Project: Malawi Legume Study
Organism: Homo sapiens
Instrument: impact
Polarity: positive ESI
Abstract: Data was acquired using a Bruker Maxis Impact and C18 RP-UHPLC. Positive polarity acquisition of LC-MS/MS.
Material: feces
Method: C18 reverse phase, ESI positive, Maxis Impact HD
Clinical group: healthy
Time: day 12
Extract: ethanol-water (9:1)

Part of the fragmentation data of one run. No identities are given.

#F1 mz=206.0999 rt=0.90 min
over 33% at m/z 146.060	188.070.
8 to 33% at m/z 118.066	132.079	144.080	159.092	189.072.
up to 8% at m/z 130.067	170.065.

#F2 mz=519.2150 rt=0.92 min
over 33% at m/z 188.070	205.096.
8 to 33% at m/z 138.053	144.082	146.061	174.028	205.026	206.101	400.072	487.545.

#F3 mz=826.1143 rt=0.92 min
over 33% at m/z 622.030.
8 to 33% at m/z 188.067	205.097	623.029	747.034.
up to 8% at m/z 291.974	309.957	311.948	477.997	517.966.

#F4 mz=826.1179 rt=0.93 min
over 33% at m/z 205.097	622.030.
8 to 33% at m/z 188.071	540.002	623.027	644.005.
up to 8% at m/z 147.071	187.007	351.962	621.969.

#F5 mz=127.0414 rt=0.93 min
over 33% at m/z 127.039.
8 to 33% at m/z 84.960.
up to 8% at m/z 83.049	85.067	102.967	120.984.

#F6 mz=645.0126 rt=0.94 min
over 33% at m/z 259.935	289.966	332.149	337.103	356.030	389.258	391.021	449.153	541.508	645.015.

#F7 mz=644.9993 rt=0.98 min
over 33% at m/z 149.060.
8 to 33% at m/z 203.041	315.146	336.057	337.099	366.975	391.090	430.902	538.947	579.241.

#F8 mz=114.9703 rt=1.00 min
over 33% at m/z 87.045	100.942	103.999	114.969.

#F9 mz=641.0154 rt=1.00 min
over 33% at m/z 289.941	308.988	344.895	347.957	404.764	407.054	425.012	536.937	595.892	641.015.

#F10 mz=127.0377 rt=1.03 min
over 33% at m/z 84.960	127.039.
8 to 33% at m/z 108.042.
up to 8% at m/z 84.990	85.027	86.964	90.016	95.957	109.029	109.064.

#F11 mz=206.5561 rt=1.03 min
over 33% at m/z 146.060	188.070.
8 to 33% at m/z 105.034	132.080	144.080	159.009	160.086	170.061	189.070	204.054.

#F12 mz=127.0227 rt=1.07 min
over 33% at m/z 84.960	102.990.
8 to 33% at m/z 84.946	100.070	102.970	109.066.
